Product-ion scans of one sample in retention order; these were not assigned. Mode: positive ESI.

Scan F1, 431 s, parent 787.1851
<mz_values>184.074 185.077 186.079 337.275 339.289 365.307 390.278 392.294 462.299 563.542 587.541 704.557 710.563 728.560 762.602 763.600 784.584 785.587</mz_values>
<intensity_values>34 7 1 5 28 3 14 3 2 6 13 8 1 100 2 2 3 3</intensity_values>

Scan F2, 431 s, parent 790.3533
<mz_values>125.001 184.074 185.077 186.078 525.376 787.652 788.104 788.619</mz_values>
<intensity_values>4 100 42 19 2 4 10 2</intensity_values>

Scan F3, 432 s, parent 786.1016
<mz_values>184.074 185.078 294.318 307.301 354.282 387.291 392.294 415.324 637.558 778.579</mz_values>
<intensity_values>20 2 2 2 2 38 12 1 100 34</intensity_values>

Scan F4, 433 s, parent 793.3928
<mz_values>125.002 184.075 185.078 186.079 187.083 354.280 387.292 392.291 415.321 637.558 651.539 652.541 735.580 778.576 784.142 785.656 786.655</mz_values>
<intensity_values>1 47 6 3 2 1 22 7 1 94 5 60 2 41 1 31 100</intensity_values>

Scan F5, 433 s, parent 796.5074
<mz_values>184.075 185.077 186.080 341.312 387.294 637.554 651.541 652.539 655.565 735.563 778.576 785.652 786.649 792.623 793.599 796.516</mz_values>
<intensity_values>18 1 1 1 3 25 3 37 100 1 11 8 32 1 56 1</intensity_values>

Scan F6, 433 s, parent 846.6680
<mz_values>184.074 788.616 839.638 846.671</mz_values>
<intensity_values>13 100 13 23</intensity_values>

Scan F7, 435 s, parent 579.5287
<mz_values>57.075 143.017 161.026 253.253 262.253 301.145 329.216 347.224 515.415 532.439 561.541 579.536</mz_values>
<intensity_values>1 16 2 1 1 5 36 5 100 22 5 76</intensity_values>

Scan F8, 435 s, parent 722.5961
<mz_values>515.413 532.442 579.536 580.538 581.542</mz_values>
<intensity_values>5 1 18 14 100</intensity_values>

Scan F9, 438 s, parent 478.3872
<mz_values>88.114 121.029 149.024 167.035 279.161 391.284 478.394</mz_values>
<intensity_values>12 2 100 8 6 19 2</intensity_values>

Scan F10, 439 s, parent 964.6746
<mz_values>184.074 806.577 814.633 817.643 862.631 864.647 964.677</mz_values>
<intensity_values>20 1 3 4 20 100 44</intensity_values>

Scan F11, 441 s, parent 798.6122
<mz_values>184.073 389.305 391.285 558.554 576.575 605.549 615.556 625.539 631.565 655.565 656.566 657.572 738.625 739.524 746.573 756.569 766.567 772.585</mz_values>
<intensity_values>6 2 3 1 3 33 5 1 100 5 9 71 7 4 3 17 21 76</intensity_values>

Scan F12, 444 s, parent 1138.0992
<mz_values>184.074 572.559 990.697 1138.105</mz_values>
<intensity_values>6 19 100 33</intensity_values>

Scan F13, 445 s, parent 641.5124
<mz_values>59.064 293.218 293.235 311.239 313.271 548.538 566.504 566.555 622.325 622.355 622.574 623.496 639.412 639.504 639.567 639.619 639.647 641.507</mz_values>
<intensity_values>4 4 4 18 32 8 3 3 3 3 3 4 7 24 7 11 5 100</intensity_values>

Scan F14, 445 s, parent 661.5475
<mz_values>264.268 293.228 311.242 313.275 314.282 315.275 548.549 566.543 623.502 639.497 639.585 639.628 641.517 644.531 653.486 653.560 653.650 661.556</mz_values>
<intensity_values>10 10 15 32 7 9 23 9 6 18 8 6 100 11 6 6 100 41</intensity_values>

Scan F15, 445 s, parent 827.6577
<mz_values>644.601 663.496 679.365 679.471 768.576 771.512 784.528</mz_values>
<intensity_values>2 100 2 21 2 2 4</intensity_values>

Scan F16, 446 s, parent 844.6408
<mz_values>197.080 548.540 644.595 663.496 679.349 679.384 679.468 679.545 686.560 768.512 768.585 768.622 771.524 784.533 786.592 827.588</mz_values>
<intensity_values>3 1 5 74 1 2 16 1 2 1 5 2 3 9 1 100</intensity_values>

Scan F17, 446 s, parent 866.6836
<mz_values>184.073 197.081 301.143 548.547 588.532 644.592 663.495 679.471 703.549 768.591 771.509 771.532 784.539 786.609 801.556 809.619 827.579 844.592</mz_values>
<intensity_values>3 3 4 4 67 4 64 13 1 6 2 2 11 3 3 2 100 36</intensity_values>

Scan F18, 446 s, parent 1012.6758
<mz_values>184.074 301.141 548.539 588.531 663.498 679.475 768.581 784.518 784.548 827.583 827.660 829.606 844.603 866.551 866.583 866.672 953.607 1012.677</mz_values>
<intensity_values>1 2 1 44 20 5 2 2 2 24 10 6 12 2 2 21 8 100</intensity_values>

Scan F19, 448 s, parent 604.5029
<mz_values>219.209 237.224 239.236 311.259 312.284 313.272 549.488 567.502 584.360 584.396 584.473 584.524 604.507</mz_values>
<intensity_values>1 2 2 50 1 88 100 5 1 3 2 36 13</intensity_values>

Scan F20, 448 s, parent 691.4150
<mz_values>157.100 171.116 185.134 189.165 199.149 203.180 239.235 257.248 269.228 287.238 301.142 313.275 361.275 413.267 599.503 617.515 634.539 691.421</mz_values>
<intensity_values>2 2 2 2 2 8 2 3 12 13 36 100 22 99 23 32 62 24</intensity_values>

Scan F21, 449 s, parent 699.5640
<mz_values>59.063 301.142 313.272 361.274 413.265 574.552 579.527 599.508 601.518 617.514 634.541 691.419 691.516 691.619 691.654 699.570</mz_values>
<intensity_values>3 22 6 2 73 1 4 5 5 6 9 18 100 2 1 10</intensity_values>

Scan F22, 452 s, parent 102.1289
<mz_values>53.004 57.076 58.067 60.047 60.083 74.097 84.083 102.128</mz_values>
<intensity_values>1 1 3 71 33 2 1 100</intensity_values>

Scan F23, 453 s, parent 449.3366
<mz_values>59.063 149.022 167.032 189.017 279.157 301.143 366.252 366.272 391.288 411.958 413.264 413.405 449.338</mz_values>
<intensity_values>62 71 6 2 9 7 1 2 37 2 100 1 18</intensity_values>

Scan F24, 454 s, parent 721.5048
<mz_values>59.063 383.142 439.204 495.267 551.329 580.536 607.393 663.456 719.201 721.506</mz_values>
<intensity_values>7 1 5 14 13 1 13 12 2 100</intensity_values>

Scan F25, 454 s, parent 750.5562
<mz_values>88.113 683.493 685.438 721.508 726.543 748.162 750.558</mz_values>
<intensity_values>10 1 6 18 6 1 100</intensity_values>

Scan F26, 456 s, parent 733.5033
<mz_values>71.063 313.279 314.277 315.279 340.292 341.296 393.295 394.306 495.262 551.329 565.556 579.533 592.575 607.382 663.454 685.438 694.539 706.574</mz_values>
<intensity_values>4 2 2 2 1 2 3 1 5 3 100 16 8 3 7 41 2 76</intensity_values>

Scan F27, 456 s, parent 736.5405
<mz_values>74.098 184.074 340.292 341.294 393.296 394.296 495.265 551.332 565.555 579.535 592.577 607.388 663.460 685.436 706.575 733.500 733.582 736.550</mz_values>
<intensity_values>8 9 4 4 4 3 3 5 97 18 18 3 6 36 76 17 51 100</intensity_values>

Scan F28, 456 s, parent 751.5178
<mz_values>88.114 89.117 184.075 495.270 565.558 579.537 592.577 607.393 663.455 685.439 706.572 733.511 733.541 733.586 736.555 749.169</mz_values>
<intensity_values>63 9 6 3 54 10 11 5 12 24 55 14 3 24 100 4</intensity_values>

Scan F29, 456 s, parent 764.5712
<mz_values>102.129 184.074 495.271 551.337 565.558 579.534 607.389 623.503 663.455 685.437 706.572 733.515 733.594 736.554 751.563 764.578</mz_values>
<intensity_values>9 3 1 2 4 4 2 2 5 2 5 1 2 10 100 73</intensity_values>

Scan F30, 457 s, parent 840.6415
<mz_values>184.073 626.584 641.583 655.564 750.580 759.532 782.611 787.670 802.572 809.570 809.652 840.644</mz_values>
<intensity_values>2 20 1 3 34 3 2 8 20 1 100 23</intensity_values>

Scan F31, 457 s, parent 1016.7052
<mz_values>184.074 626.585 641.593 655.567 750.575 759.529 759.552 781.567 782.606 787.668 802.574 809.653 840.641 1016.719</mz_values>
<intensity_values>12 16 4 11 32 2 1 1 5 7 17 100 60 99</intensity_values>

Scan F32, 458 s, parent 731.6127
<mz_values>184.072 265.252 294.317 307.299 308.299 339.290 340.293 364.260 367.321 392.292 393.295 462.297 463.300 466.334 589.554 590.556 712.554 713.565</mz_values>
<intensity_values>2 2 4 5 3 100 36 1 3 50 19 6 3 1 21 21 2 3</intensity_values>

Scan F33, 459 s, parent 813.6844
<mz_values>146.982 184.074 607.564 608.567 627.534 628.537 629.549 630.550 753.541 754.542 791.635 795.674 811.079 813.677</mz_values>
<intensity_values>1 26 1 1 1 1 3 1 4 3 5 2 1 100</intensity_values>

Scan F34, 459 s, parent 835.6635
<mz_values>184.074 608.572 630.547 652.600 754.541 776.592 795.672 812.611 813.681 832.988 835.660</mz_values>
<intensity_values>21 1 2 7 3 14 1 2 70 1 100</intensity_values>

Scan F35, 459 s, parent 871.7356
<mz_values>184.074 642.598 651.529 652.609 776.582 784.600 790.629 792.547 808.574 813.603 813.681 835.575 835.656 848.556 848.662 866.542 866.654 871.728</mz_values>
<intensity_values>17 2 18 3 12 2 100 13 2 2 29 3 64 4 37 3 76 5</intensity_values>

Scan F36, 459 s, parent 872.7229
<mz_values>184.074 309.279 643.559 651.535 652.596 776.589 790.628 792.555 813.598 813.680 814.639 814.679 815.521 835.657 848.608 848.682 866.663 872.715</mz_values>
<intensity_values>16 4 3 16 4 10 100 10 7 40 4 13 5 66 21 15 67 25</intensity_values>

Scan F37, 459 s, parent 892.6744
<mz_values>184.074 309.278 651.525 790.620 792.542 813.675 814.680 834.594 835.665 848.641 848.709 866.664 871.605 871.711 872.567 872.631 872.711 892.677</mz_values>
<intensity_values>21 5 5 48 5 16 12 9 23 18 3 28 5 3 5 3 23 100</intensity_values>

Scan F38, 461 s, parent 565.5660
<mz_values>59.065 133.085 143.017 149.023 151.096 281.293 282.281 301.139 310.311 327.333 333.299 383.235 383.331 515.388 532.439 532.493 532.529 565.562</mz_values>
<intensity_values>5 4 7 73 46 8 19 28 14 10 12 11 100 6 5 5 56 79</intensity_values>

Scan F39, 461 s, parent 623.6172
<mz_values>59.063 250.255 252.267 264.269 282.280 292.297 299.309 301.142 302.148 310.312 383.330 532.534 544.547 562.553 563.533 565.566 580.557 623.620</mz_values>
<intensity_values>8 11 5 66 19 6 4 29 25 10 18 21 10 100 4 36 32 24</intensity_values>

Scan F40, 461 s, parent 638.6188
<mz_values>59.063 264.266 271.240 289.254 313.274 337.273 339.289 363.290 364.293 365.299 562.555 601.518 603.527 619.531 621.537 623.627 636.557 638.618</mz_values>
<intensity_values>12 4 8 20 80 4 6 80 5 6 18 88 10 48 9 8 100 63</intensity_values>

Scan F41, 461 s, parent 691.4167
<mz_values>289.254 301.143 313.274 314.278 363.291 364.293 365.301 413.266 562.556 601.519 603.525 619.526 621.305 621.535 636.552 638.562 638.616 691.422</mz_values>
<intensity_values>9 41 43 8 48 8 6 100 18 66 12 38 6 11 74 16 55 28</intensity_values>

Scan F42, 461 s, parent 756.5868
<mz_values>301.141 313.274 363.291 365.302 367.327 392.295 413.265 562.556 601.517 603.528 615.568 619.534 636.554 638.620 691.412 691.527 697.471 756.582</mz_values>
<intensity_values>17 10 10 21 4 8 58 4 16 4 9 11 24 22 9 47 4 100</intensity_values>

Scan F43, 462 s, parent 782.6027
<mz_values>301.143 362.281 363.288 365.304 392.296 413.265 601.522 615.569 619.531 636.555 638.616 641.586 691.413 691.527 697.484 723.493 756.577 782.599</mz_values>
<intensity_values>1 1 1 3 2 4 2 2 1 2 1 58 1 5 1 1 20 100</intensity_values>

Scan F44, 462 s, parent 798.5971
<mz_values>365.307 391.285 413.266 599.504 601.523 641.587 657.580 691.527 723.496 756.537 756.583 782.601</mz_values>
<intensity_values>1 5 1 2 1 88 6 2 3 2 8 100</intensity_values>

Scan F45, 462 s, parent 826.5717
<mz_values>385.275 413.269 414.272 420.324 629.550 641.583 657.579 663.567 685.586 685.612 756.572 761.549 770.556 782.598 798.514 798.553 798.600 804.588</mz_values>
<intensity_values>15 3 3 8 2 29 6 5 2 4 2 10 2 42 2 2 7 100</intensity_values>

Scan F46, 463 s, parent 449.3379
<mz_values>59.063 121.029 149.023 167.034 279.159 301.141 391.283 449.337</mz_values>
<intensity_values>39 2 100 7 5 4 22 16</intensity_values>

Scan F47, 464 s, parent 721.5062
<mz_values>59.064 339.292 341.304 359.257 497.270 580.535 625.509 641.510 643.531 660.553 665.509 665.642 702.586 702.651 721.507</mz_values>
<intensity_values>9 1 3 1 1 6 2 14 3 9 85 1 8 5 100</intensity_values>

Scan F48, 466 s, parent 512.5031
<mz_values>133.085 149.025 279.093 327.201 337.215 363.181 363.313 366.265 380.275 475.305 478.330 478.388 492.334 492.401 492.425 492.501 492.534 512.497</mz_values>
<intensity_values>8 5 13 8 11 14 9 50 21 5 5 100 7 15 12 7 5 38</intensity_values>

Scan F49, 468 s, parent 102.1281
<mz_values>57.074 58.069 60.048 60.084 72.082 74.099 102.129</mz_values>
<intensity_values>1 3 81 20 1 3 100</intensity_values>

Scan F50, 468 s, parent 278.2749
<mz_values>88.114 98.978 107.074 113.062 116.988 121.035 123.083 149.027 158.015 176.025 177.055 177.066 205.121 205.137 209.095 221.173 233.111 251.178</mz_values>
<intensity_values>18 28 40 14 25 20 22 100 20 30 22 13 19 14 33 14 30 15</intensity_values>

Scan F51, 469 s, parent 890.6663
<mz_values>184.074 385.273 387.294 392.292 415.321 591.494 633.585 642.543 665.587 667.523 748.612 774.597 804.076 806.548 806.643 890.654</mz_values>
<intensity_values>8 2 2 3 6 8 43 1 4 2 2 35 1 8 100 27</intensity_values>

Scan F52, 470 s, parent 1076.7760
<mz_values>184.074 835.654 857.643 981.635 1015.469 1018.723 1040.710 1076.778</mz_values>
<intensity_values>5 1 15 18 1 100 53 42</intensity_values>

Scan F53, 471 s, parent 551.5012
<mz_values>121.029 149.024 239.238 549.752 551.504</mz_values>
<intensity_values>2 26 3 1 100</intensity_values>

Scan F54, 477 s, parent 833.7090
<mz_values>184.074 385.274 386.277 392.294 393.298 413.267 636.545 691.528 776.561 777.561 833.705</mz_values>
<intensity_values>15 8 8 4 3 3 4 100 2 28 72</intensity_values>

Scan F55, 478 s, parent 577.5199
<mz_values>57.076 81.072 83.087 95.087 121.104 123.115 135.115 239.236 264.273 265.273 282.279 292.304 341.090 341.261 341.303 478.391 559.561 577.515</mz_values>
<intensity_values>2 2 2 2 2 3 1 4 8 10 3 2 6 2 6 58 1 100</intensity_values>

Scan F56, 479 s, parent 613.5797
<mz_values>239.241 265.255 301.143 311.259 313.274 314.279 339.289 340.293 341.303 342.308 478.389 577.518 578.522 579.290 579.533 595.528 596.534</mz_values>
<intensity_values>2 1 7 3 44 12 43 14 3 1 2 100 53 2 5 5 3</intensity_values>

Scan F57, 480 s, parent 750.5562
<mz_values>88.114 577.517 578.525 609.522 612.555 613.562 618.517 618.589 653.562 653.630 667.525 668.530 707.501 707.686 727.482 727.533 727.597 750.555</mz_values>
<intensity_values>8 4 6 2 2 2 15 1 3 4 3 16 6 1 6 3 15 100</intensity_values>

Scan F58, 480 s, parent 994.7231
<mz_values>184.074 577.523 578.520 609.523 618.511 653.632 667.529 668.526 707.500 727.481 727.592 750.557 994.726</mz_values>
<intensity_values>10 1 1 1 2 1 1 8 1 1 3 32 100</intensity_values>

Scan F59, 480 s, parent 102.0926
<mz_values>57.073 58.068 60.048 60.084 74.098 102.093</mz_values>
<intensity_values>2 8 100 56 4 11</intensity_values>

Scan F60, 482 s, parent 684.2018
<mz_values>239.094 341.018 355.069 359.028 429.089 667.529 684.203</mz_values>
<intensity_values>2 2 5 5 12 100 48</intensity_values>

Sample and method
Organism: Mus musculus
Method: QTOF positive mode
Time: 1 year old
Material: retinal tissue
Sex: male
Title: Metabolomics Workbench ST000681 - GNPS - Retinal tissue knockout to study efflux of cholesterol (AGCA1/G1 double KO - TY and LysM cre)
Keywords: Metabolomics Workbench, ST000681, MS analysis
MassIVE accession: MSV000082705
